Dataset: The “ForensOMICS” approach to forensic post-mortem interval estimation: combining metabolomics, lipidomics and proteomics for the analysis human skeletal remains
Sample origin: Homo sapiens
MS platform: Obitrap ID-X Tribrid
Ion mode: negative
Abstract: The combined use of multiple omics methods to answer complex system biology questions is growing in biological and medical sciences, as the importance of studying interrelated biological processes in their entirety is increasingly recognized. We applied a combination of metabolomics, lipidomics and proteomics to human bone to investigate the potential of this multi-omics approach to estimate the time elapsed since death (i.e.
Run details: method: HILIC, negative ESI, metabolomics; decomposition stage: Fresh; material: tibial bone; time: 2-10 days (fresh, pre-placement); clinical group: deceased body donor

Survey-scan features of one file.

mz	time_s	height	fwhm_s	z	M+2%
869.534	457	5.0e4	5	-	-
921.626	457	4.7e4	7	-	-
849.558	457	4.6e4	7	-	-
809.572	458	2.1e5	5	1	-
769.537	458	7.3e4	5	-	-
792.605	458	6.9e4	9	-	-
1065.834	458	6.6e4	5	1	-
772.374	458	6.0e4	11	-	-
1060.728	458	5.6e4	17	-	-
1179.920	458	5.2e4	4	-	-
839.657	458	4.5e4	4	-	-
807.631	458	2.4e5	7	1	-
811.590	458	1.1e5	7	1	-
1165.905	458	5.1e4	8	-	-
819.555	459	9.7e4	7	-	-
965.551	459	6.1e4	7	-	-
946.644	459	5.9e4	7	-	-
482.331	459	5.2e4	12	-	-
906.709	459	4.0e4	9	-	-
897.564	459	1.9e5	7	-	-
797.568	459	1.9e5	7	1	-
927.668	459	1.7e5	22	1	35
960.719	459	1.5e5	22	-	-
891.548	459	1.5e5	7	1	-
865.673	459	1.2e5	7	1	-
1093.863	459	1.2e5	7	1	-
820.558	459	1.1e5	7	-	-
966.559	459	8.7e4	7	-	-
959.534	459	7.6e4	11	-	-
960.541	459	7.5e4	8	-	-
865.581	459	5.2e4	5	-	-
861.677	459	5.1e4	4	-	-
838.609	460	1.7e5	6	-	-
899.624	460	8.8e4	12	-	-
1044.701	460	7.5e4	19	-	-
773.375	460	4.6e4	8	-	-
923.581	460	4.0e4	4	-	-
580.492	461	1.5e5	5	1	-
1053.716	461	4.4e4	4	-	-
875.574	461	4.3e4	4	-	-
566.513	461	1.9e5	5	1	-
792.572	461	1.2e5	7	-	-
952.696	461	6.3e4	2	-	-
1030.722	461	5.9e4	7	-	-
794.582	461	5.1e4	4	-	-
857.603	461	4.3e4	3	-	-
885.665	462	1.0e5	18	1	-
901.637	462	1.0e5	6	1	-
821.572	462	6.8e4	13	-	-
900.626	462	6.1e4	13	-	-
800.570	462	4.2e4	8	-	-
1067.792	462	1.9e5	24	1	33
695.494	462	7.8e4	4	-	-
838.647	462	6.8e4	6	-	-
380.271	462	4.9e4	6	-	-
1009.684	462	4.1e4	5	-	-
712.466	463	1.7e5	5	1	-
941.667	463	1.7e5	6	-	-
384.933	463	9.0e4	23	-	-
1005.677	463	7.3e4	6	-	-
700.492	463	6.7e4	6	-	-
780.598	463	5.9e4	9	-	-
610.503	463	4.6e4	6	-	-
973.657	463	4.4e4	9	-	-
869.668	463	2.1e5	7	1	-
969.693	463	2.1e5	25	-	-
785.590	463	1.5e5	7	1	-
587.519	463	1.2e5	5	-	-
579.544	463	1.1e5	5	-	-
616.428	463	1.1e5	6	-	-
618.426	463	9.4e4	8	-	-
718.482	463	8.3e4	5	-	-
640.465	463	4.6e4	5	-	-
648.485	464	1.9e5	7	-	-
595.485	464	1.7e5	6	1	-
626.534	464	1.4e5	6	1	-
634.471	464	1.4e5	5	1	-
690.531	464	9.8e4	5	-	-
1063.723	464	9.7e4	18	-	-
837.643	464	9.3e4	5	-	-
826.608	464	4.4e4	5	-	-
772.591	465	2.0e5	5	-	-
694.491	465	2.0e5	6	-	-
813.621	465	1.8e5	8	1	-
830.684	465	1.4e5	5	1	-
699.491	465	1.2e5	6	-	-
942.670	465	1.0e5	10	-	-
624.521	465	4.9e4	4	-	-
931.643	465	4.4e4	7	-	-
889.673	465	1.7e5	6	-	-
867.652	465	7.9e4	10	-	-
617.431	465	4.5e4	6	-	-
845.597	466	1.7e5	5	1	42
695.544	466	1.2e5	7	1	-
1079.714	466	5.3e4	21	-	-
649.488	466	7.6e4	6	-	-
925.696	466	4.2e4	5	-	-
823.588	467	1.6e5	10	1	-
916.694	467	1.0e5	23	-	-
890.677	468	1.0e5	8	-	-
742.537	468	5.8e4	6	-	-
978.766	468	6.6e4	11	-	-
1119.879	468	6.1e4	6	1	-
924.585	468	5.3e4	5	-	-
1002.731	468	5.2e4	12	-	-
915.690	469	1.9e5	20	-	-
993.683	469	1.7e5	27	-	-
849.605	469	1.6e5	12	1	-
873.671	469	1.1e5	13	1	-
917.563	469	6.5e4	7	1	-
880.615	469	5.4e4	13	-	-
1036.689	469	4.4e4	21	-	-
1119.786	469	4.3e4	5	-	-
650.366	469	4.2e4	10	-	-
773.377	469	4.2e4	10	-	-
649.371	469	4.2e4	9	-	-
1087.729	469	4.0e4	4	-	-
720.408	469	4.0e4	3	-	-
871.665	469	3.9e4	5	-	-
861.606	469	2.3e5	6	1	-
494.359	469	1.6e5	147	-	-
792.571	469	1.2e5	6	-	-
967.679	469	1.2e5	9	-	-
767.566	469	1.1e5	6	1	-
850.643	469	7.0e4	7	-	-
754.548	469	4.4e4	11	-	-
824.626	469	4.2e4	7	-	-
625.514	470	1.8e5	6	1	-
811.592	470	1.7e5	6	1	-
961.733	470	1.7e5	10	-	-
722.501	470	1.6e5	6	1	25
923.581	470	8.8e4	5	-	-
769.579	470	8.7e4	6	1	-
689.391	470	8.3e4	76	-	-
789.546	470	6.9e4	4	1	-
1078.697	470	6.8e4	7	-	-
1018.759	470	5.9e4	14	-	-
1018.682	470	5.6e4	22	-	-
791.562	470	5.2e4	8	-	-
647.534	470	4.6e4	4	-	-
1053.716	470	4.6e4	9	-	-
482.331	470	4.2e4	9	-	-
950.656	470	3.9e4	10	-	-
755.565	470	7.8e4	6	-	-
904.650	470	6.9e4	10	-	-
708.612	470	6.4e4	6	1	-
772.374	470	5.2e4	11	-	-
887.620	470	4.2e4	7	-	-
905.705	471	1.1e5	19	1	-
1099.684	471	8.2e4	10	-	-
891.690	471	6.3e4	13	-	-
860.624	471	4.2e4	10	-	-
809.647	471	1.8e5	5	1	-
1077.694	471	8.2e4	5	-	-
362.939	471	7.7e4	35	-	-
949.657	471	5.7e4	9	-	-
952.673	471	5.6e4	8	-	-
1103.705	471	5.2e4	10	-	-
1035.685	471	5.0e4	7	-	-
831.558	471	4.2e4	6	-	-
962.737	472	1.2e5	9	-	-
823.656	472	6.4e4	8	-	-
815.563	472	5.5e4	7	-	-
866.678	472	5.4e4	7	-	-
777.547	472	4.6e4	6	-	-
829.640	472	3.9e4	3	-	-
795.595	473	2.2e5	6	1	-
793.578	473	1.2e5	8	-	-
968.682	473	6.8e4	10	-	-
930.668	473	5.7e4	5	-	-
1100.686	473	5.3e4	15	1	-
884.649	473	4.7e4	33	-	-
807.629	473	2.2e5	8	-	-
607.456	473	1.1e5	5	1	-
893.630	473	7.8e4	5	1	-
863.667	473	6.6e4	10	-	-
1017.681	473	6.3e4	31	-	-
1062.710	473	5.9e4	31	-	-
1067.850	473	4.5e4	3	1	-
446.261	473	4.3e4	7	-	-
1181.934	473	4.2e4	5	1	-
1038.715	473	4.0e4	9	-	-
1104.710	473	4.0e4	7	-	-
818.587	474	1.7e5	6	1	30
788.577	474	1.3e5	4	-	-
865.674	474	1.1e5	6	-	-
545.455	474	9.9e4	5	1	-
994.687	474	9.8e4	34	-	-
857.600	474	8.8e4	12	1	-
752.599	474	5.1e4	3	-	-
803.562	474	2.3e5	5	1	-
862.676	474	1.6e5	6	-	-
914.691	474	5.8e4	14	-	-
1010.794	474	5.8e4	15	-	-
1047.680	474	5.7e4	10	1	-
808.633	475	1.1e5	7	-	-
903.650	475	6.7e4	7	-	-
861.677	475	6.1e4	8	-	-
871.549	475	4.8e4	5	-	-
865.532	475	4.6e4	5	-	-
780.597	476	9.0e4	6	-	-
356.279	476	4.8e4	5	-	-
604.456	476	5.7e4	6	-	-
841.640	477	1.7e5	6	1	-
1125.701	477	1.0e5	16	1	38
1036.807	477	8.5e4	22	-	-
1035.686	477	4.3e4	7	-	-
1041.689	477	6.6e4	7	1	-
832.564	478	8.2e4	6	1	-
816.628	478	6.5e4	4	-	-
1124.726	479	1.1e5	5	-	-
653.534	479	7.2e4	3	-	-
709.560	480	2.2e5	5	1	13
1035.803	480	1.6e5	22	-	-
815.626	480	1.3e5	6	-	-
695.544	480	1.1e5	6	1	-
1026.691	480	4.1e4	8	-	-
1177.761	480	4.1e4	2	-	-
686.427	480	9.0e4	75	-	-
586.495	480	4.2e4	5	-	-
933.662	481	2.1e5	19	-	-
951.708	481	1.2e5	6	1	-
858.579	481	1.0e5	7	1	-
769.544	481	9.5e4	4	1	-
783.560	481	9.2e4	5	1	-
1061.709	481	8.5e4	29	-	-
867.615	481	5.7e4	13	-	-
780.564	481	5.5e4	18	-	-
950.660	481	4.7e4	7	-	-
511.174	481	4.0e4	26	-	-
868.657	481	3.9e4	18	-	-
652.511	482	1.8e5	5	1	-
623.534	482	1.2e5	3	-	-
836.617	482	1.0e5	7	-	-
1176.757	482	6.0e4	5	-	-
1027.760	482	5.2e4	22	1	-
871.550	482	4.6e4	5	-	-
1181.935	482	4.6e4	6	1	-
1067.850	482	4.0e4	4	-	-
803.562	482	1.5e5	5	1	-
769.580	483	1.4e5	6	1	-
1150.742	483	7.1e4	4	1	-
903.690	483	6.8e4	11	1	-
1087.717	483	6.1e4	6	-	-
840.617	483	5.8e4	7	-	-
791.562	483	4.5e4	6	-	-
771.551	483	4.3e4	5	-	-
827.583	483	4.0e4	5	-	-
1009.684	483	4.0e4	4	-	-
538.517	483	4.0e4	4	-	-
816.609	483	1.4e5	6	1	35
764.609	483	1.4e5	5	-	-
679.549	483	9.0e4	5	-	-
1035.707	483	5.8e4	4	-	-
1033.789	483	5.4e4	11	-	-
1001.689	484	1.5e5	32	-	-
1000.714	484	5.5e4	4	-	-
977.726	485	2.1e5	12	1	-
934.664	485	1.6e5	16	-	-
1009.789	485	8.4e4	7	-	-
830.581	485	8.3e4	5	1	-
879.615	485	8.0e4	19	-	-
591.460	485	6.1e4	4	-	-
1039.701	485	5.6e4	5	-	-
809.648	485	5.4e4	5	-	-
810.649	485	5.0e4	6	-	-
654.565	485	4.8e4	6	-	-
862.675	485	1.9e5	7	1	-
951.668	485	8.9e4	17	-	-
976.677	485	8.1e4	18	-	-
999.735	485	8.0e4	8	-	-
1025.689	485	6.9e4	16	-	-
931.679	485	5.8e4	7	-	-
897.565	485	4.6e4	4	-	-
560.347	485	4.5e4	34	-	-
799.606	485	3.9e4	4	-	-
1001.738	486	5.2e4	6	-	-
829.578	486	1.8e5	6	-	-
929.681	486	1.5e5	10	-	-
813.622	486	1.4e5	11	1	-
700.526	486	5.6e4	5	-	-
665.534	486	5.6e4	3	-	-
1041.718	487	1.8e5	11	1	-
904.654	487	1.1e5	9	-	-
1015.697	487	1.1e5	16	1	57
1195.949	487	7.5e4	4	1	-
879.549	487	7.2e4	13	-	-
832.628	487	7.1e4	5	-	-
1034.792	487	5.6e4	17	-	-
1087.708	487	4.7e4	4	-	-
932.682	487	4.7e4	9	-	-
1165.257	487	4.5e4	4	-	-
1039.745	487	3.9e4	3	-	-
944.726	488	1.7e5	6	-	-
1046.717	488	1.6e5	26	-	-
1081.864	488	1.0e5	3	1	-
885.564	488	7.1e4	5	1	-
893.629	488	6.8e4	5	1	-
380.271	488	5.0e4	30	-	-
910.666	488	2.2e5	26	-	-
970.747	488	1.5e5	10	-	-
1007.691	488	8.0e4	8	-	-
514.891	488	6.7e4	37	-	-
452.921	488	6.2e4	16	-	-
508.874	488	5.8e4	32	-	-
906.631	488	5.3e4	22	-	-
861.679	488	4.2e4	8	-	-
903.652	489	1.5e5	9	-	-
930.680	489	7.8e4	10	-	-
877.551	489	4.3e4	15	1	-
772.374	489	4.0e4	10	-	-
664.511	489	9.8e4	5	-	-
952.671	489	7.3e4	25	-	-
891.612	489	5.6e4	9	-	-
1069.714	489	4.7e4	8	-	-
618.350	489	4.2e4	18	-	-
844.596	490	1.5e5	5	-	-
823.619	490	1.1e5	11	-	-
446.904	490	1.1e5	36	-	-
1002.693	490	1.1e5	36	-	-
424.909	490	5.7e4	23	-	-
635.535	490	5.1e4	5	-	-
1107.880	490	4.5e4	7	1	-
1026.692	490	4.3e4	7	-	-
854.599	491	5.9e4	10	-	-
536.197	491	3.9e4	25	-	-
960.681	492	1.8e5	19	-	-
942.713	492	1.7e5	19	-	-
1028.707	492	1.3e5	41	-	-
957.694	492	1.3e5	3	-	-
1101.699	492	7.6e4	17	-	-
1079.707	492	7.4e4	10	-	-
626.533	492	7.1e4	4	-	-
827.581	492	6.3e4	6	1	-
1018.683	492	6.2e4	15	-	-
865.592	492	5.8e4	23	-	-
912.596	492	5.4e4	9	-	-
840.563	492	5.0e4	11	-	-
720.408	492	4.8e4	16	-	-
356.922	492	4.2e4	15	-	-
985.693	492	2.4e5	26	1	-
769.581	492	1.4e5	6	1	-
941.667	492	1.1e5	17	-	-
864.659	492	1.0e5	3	-	-
440.887	492	9.5e4	31	-	-
791.562	492	6.4e4	5	1	-
1064.727	492	6.0e4	22	-	-
862.607	492	5.7e4	3	-	-
754.548	492	4.4e4	29	-	-
584.524	493	2.4e5	5	-	-
378.916	493	1.9e5	41	-	-
1014.724	493	1.5e5	13	-	-
847.627	493	1.3e5	16	-	-
610.539	493	8.9e4	11	1	-
372.900	493	7.4e4	33	-	-
887.622	493	5.9e4	18	1	-
452.311	493	5.3e4	6	-	-
918.711	493	5.3e4	3	-	-
757.559	493	4.9e4	12	-	-
759.521	493	4.8e4	17	-	-
783.560	493	1.3e5	5	1	61
609.344	493	1.0e5	5	1	-
855.614	493	9.5e4	13	1	-
1183.950	493	6.5e4	6	-	-
1053.721	493	6.2e4	20	-	-
687.429	493	5.5e4	45	-	-
1036.723	493	5.5e4	7	-	-
1196.954	493	5.0e4	4	-	-
1080.712	493	4.8e4	9	-	-
874.683	493	4.7e4	5	-	-
650.366	493	4.3e4	9	-	-
717.565	493	4.3e4	10	-	-
520.391	493	4.1e4	12	-	-
563.339	494	2.0e5	5	1	-
885.565	494	7.4e4	3	-	-
868.651	494	6.7e4	6	-	-
874.574	494	1.4e5	5	1	-
876.624	494	1.2e5	7	-	-
1081.864	494	6.7e4	5	1	-
890.675	494	5.3e4	3	-	-
861.644	494	5.1e4	3	-	-
773.566	494	4.5e4	6	-	-
831.647	495	2.3e5	5	1	-
795.559	495	1.9e5	5	1	-
916.655	495	1.0e5	21	-	-
1069.864	495	9.1e4	5	-	-
895.645	495	8.3e4	3	1	-
1184.953	495	7.6e4	3	-	-
622.539	495	7.2e4	6	-	-
867.548	495	6.8e4	5	1	-
873.566	495	6.4e4	4	-	-
1102.700	495	4.5e4	5	-	-
1081.719	495	4.3e4	13	-	-
907.721	495	1.2e5	20	-	-
799.546	495	4.9e4	5	-	-
911.582	495	4.8e4	4	-	-
880.552	495	4.8e4	4	-	-
906.668	495	4.5e4	6	-	-
826.565	495	3.9e4	3	-	-
875.622	496	2.1e5	8	-	-
